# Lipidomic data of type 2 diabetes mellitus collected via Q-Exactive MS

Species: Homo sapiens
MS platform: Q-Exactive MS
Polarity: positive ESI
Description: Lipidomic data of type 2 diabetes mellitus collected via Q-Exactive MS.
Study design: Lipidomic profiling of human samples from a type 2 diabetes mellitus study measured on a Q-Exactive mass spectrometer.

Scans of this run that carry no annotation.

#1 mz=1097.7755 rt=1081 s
Very strong, > 70 % | 116.9682 / 195.0360
Medium, 10–30 % | 902.7278
Weak, ≤ 10 % | 88.9372 / 134.9781 / 152.9890 / 184.0731 / 196.0391 / 217.0172 / 903.7308

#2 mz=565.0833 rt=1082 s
Very strong, > 70 % | 195.0360 / 371.0541
Strong, 30–70 % | 116.9682
Weak, ≤ 10 % | 118.9839 / 134.9786 / 152.9892 / 159.0146 / 184.8559 / 196.0394 / 268.9495 / 310.9967 / 329.0072 / 353.0429 / 372.0571

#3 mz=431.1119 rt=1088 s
Very strong, > 70 % | 116.9682 / 195.0361 / 237.0828
Weak, ≤ 10 % | 134.9785 / 152.9891 / 196.0395 / 238.0867

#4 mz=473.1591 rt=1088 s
Very strong, > 70 % | 116.9682 / 195.0361 / 237.0827
Weak, ≤ 10 % | 92.0236 / 134.9787 / 152.9890 / 238.0868

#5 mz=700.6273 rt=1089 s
Very strong, > 70 % | 143.0161
Strong, 30–70 % | 55.0187 / 89.0061 / 115.0214 / 413.3083
Medium, 10–30 % | 73.0291 / 683.6005
Weak, ≤ 10 % | 60.0816 / 71.0862 / 105.0010 / 144.0197 / 161.0266 / 414.3114 / 431.3189

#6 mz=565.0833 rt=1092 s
Very strong, > 70 % | 195.0360 / 371.0541
Strong, 30–70 % | 116.9682
Medium, 10–30 % | 329.0074
Weak, ≤ 10 % | 92.0219 / 118.9838 / 134.9782 / 159.0153 / 184.8559 / 192.8987 / 268.9496 / 310.9959 / 353.0439 / 372.0573

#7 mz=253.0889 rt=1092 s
Very strong, > 70 % | 59.0612
Strong, 30–70 % | 108.9268 / 116.9682 / 168.9838 / 195.0360
Medium, 10–30 % | 132.9628
Weak, ≤ 10 % | 92.0233 / 126.9372 / 150.9555 / 150.9737 / 193.0036 / 211.0303

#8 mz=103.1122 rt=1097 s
Very strong, > 70 % | 61.0292
Medium, 10–30 % | 53.0030 / 58.0659 / 59.0499 / 60.0452 / 60.0532 / 74.0971 / 92.0190
Weak, ≤ 10 % | 54.0109 / 55.0185 / 60.0814 / 67.9898 / 82.8941 / 84.0814

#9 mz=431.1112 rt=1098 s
Very strong, > 70 % | 116.9682 / 195.0361
Strong, 30–70 % | 237.0828
Weak, ≤ 10 % | 134.9784 / 152.9891 / 196.0391 / 238.0869

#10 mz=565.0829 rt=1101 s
Very strong, > 70 % | 195.0360
Strong, 30–70 % | 116.9682 / 371.0541
Weak, ≤ 10 % | 118.9836 / 134.9785 / 159.0149 / 184.8559 / 268.9500 / 310.9965 / 329.0072 / 353.0432 / 372.0573

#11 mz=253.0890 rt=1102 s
Very strong, > 70 % | 59.0612
Strong, 30–70 % | 108.9268 / 116.9682 / 168.9839 / 195.0361
Medium, 10–30 % | 132.9630
Weak, ≤ 10 % | 90.9165 / 126.9371 / 134.9787 / 150.9562 / 150.9727 / 193.0036 / 211.0308

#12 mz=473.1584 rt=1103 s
Very strong, > 70 % | 116.9682 / 195.0360 / 237.0828
Weak, ≤ 10 % | 59.0611 / 92.0183 / 92.0248 / 134.9783 / 152.9890 / 238.0863
